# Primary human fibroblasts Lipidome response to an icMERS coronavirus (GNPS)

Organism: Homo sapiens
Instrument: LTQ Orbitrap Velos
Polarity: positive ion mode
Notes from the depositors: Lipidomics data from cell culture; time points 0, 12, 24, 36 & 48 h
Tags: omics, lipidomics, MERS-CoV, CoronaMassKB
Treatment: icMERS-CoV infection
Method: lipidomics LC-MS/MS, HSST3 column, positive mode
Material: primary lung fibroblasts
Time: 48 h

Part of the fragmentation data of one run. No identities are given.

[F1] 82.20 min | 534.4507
m=385.3254 i=0.214
m=415.9574 i=0.177
m=449.3893 i=0.280
m=474.2186 i=0.365
m=475.1719 i=0.307
m=476.2780 i=0.348
m=490.5094 i=0.145
m=499.4037 i=0.332
m=515.5575 i=0.183
m=517.5035 i=1.000

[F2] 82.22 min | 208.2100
m=207.1840 i=0.135
m=207.2012 i=0.017
m=208.0998 i=0.014
m=208.1204 i=0.009
m=208.1359 i=0.017
m=208.1690 i=0.637
m=208.2054 i=1.000
m=208.2363 i=0.006
m=208.2460 i=0.010
m=208.2547 i=0.008

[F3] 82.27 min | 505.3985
m=281.1353 i=0.138
m=283.1790 i=0.177
m=417.1322 i=0.156
m=445.3615 i=0.139
m=447.4141 i=0.113
m=461.3253 i=0.122
m=469.5291 i=0.131
m=487.4336 i=1.000
m=488.4362 i=0.297
m=497.0338 i=0.285

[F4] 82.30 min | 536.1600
m=149.0447 i=0.414
m=167.0552 i=0.123
m=281.0507 i=0.619
m=299.0613 i=1.000
m=344.9761 i=0.122
m=359.0280 i=0.153
m=415.0359 i=0.582
m=417.8566 i=0.209
m=476.8697 i=0.508
m=503.1069 i=0.111

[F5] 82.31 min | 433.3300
m=98.9842 i=1.000
m=100.9885 i=0.011
m=123.1170 i=0.012
m=149.0234 i=0.033
m=208.9527 i=0.242
m=210.9499 i=0.321
m=212.9467 i=0.040
m=320.9187 i=0.065
m=322.9168 i=0.042
m=433.3317 i=0.029

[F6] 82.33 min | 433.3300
m=127.1081 i=0.233
m=141.1378 i=0.345
m=275.1429 i=0.462
m=289.2532 i=0.441
m=293.2870 i=0.146
m=319.0712 i=0.118
m=320.9654 i=1.000
m=322.9387 i=0.665
m=415.4568 i=0.309
m=416.3387 i=0.279

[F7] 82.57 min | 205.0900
m=95.1066 i=0.111
m=109.1349 i=0.217
m=135.0589 i=0.155
m=145.1554 i=0.253
m=147.1627 i=0.180
m=149.1409 i=0.467
m=163.0869 i=0.277
m=163.9558 i=0.117
m=187.1868 i=1.000
m=188.1327 i=0.484

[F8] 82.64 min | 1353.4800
m=736.7616 i=0.053
m=900.1893 i=0.078
m=1099.3646 i=0.084
m=1102.0999 i=0.059
m=1171.8019 i=0.052
m=1191.7506 i=0.049
m=1300.7572 i=0.127
m=1317.3152 i=0.080
m=1335.4861 i=0.110
m=1336.6483 i=1.000

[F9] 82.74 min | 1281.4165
m=692.7186 i=0.834
m=871.1372 i=0.545
m=927.1034 i=0.609
m=1051.2100 i=1.000
m=1131.7256 i=0.700
m=1140.2180 i=0.808
m=1195.4062 i=0.845
m=1218.9573 i=0.827
m=1251.1628 i=0.545
m=1263.3458 i=0.977

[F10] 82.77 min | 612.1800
m=149.0445 i=0.147
m=221.0840 i=0.240
m=239.0945 i=0.144
m=285.0086 i=0.111
m=299.0610 i=0.135
m=301.0583 i=0.103
m=355.0692 i=0.657
m=356.0695 i=0.401
m=357.0667 i=1.000
m=417.0330 i=0.134

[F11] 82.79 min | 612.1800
m=281.0924 i=0.048
m=283.1009 i=0.056
m=355.0636 i=0.654
m=356.0771 i=0.345
m=357.0618 i=1.000
m=357.7176 i=0.064
m=579.1797 i=0.099
m=593.6640 i=0.087
m=594.6363 i=0.083
m=595.4609 i=0.096

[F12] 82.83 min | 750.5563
m=364.3574 i=0.521
m=387.3305 i=0.380
m=390.3829 i=0.515
m=392.4697 i=0.325
m=626.7671 i=0.234
m=652.7198 i=0.310
m=665.7604 i=0.187
m=707.7231 i=0.216
m=732.5649 i=1.000
m=733.7136 i=0.534
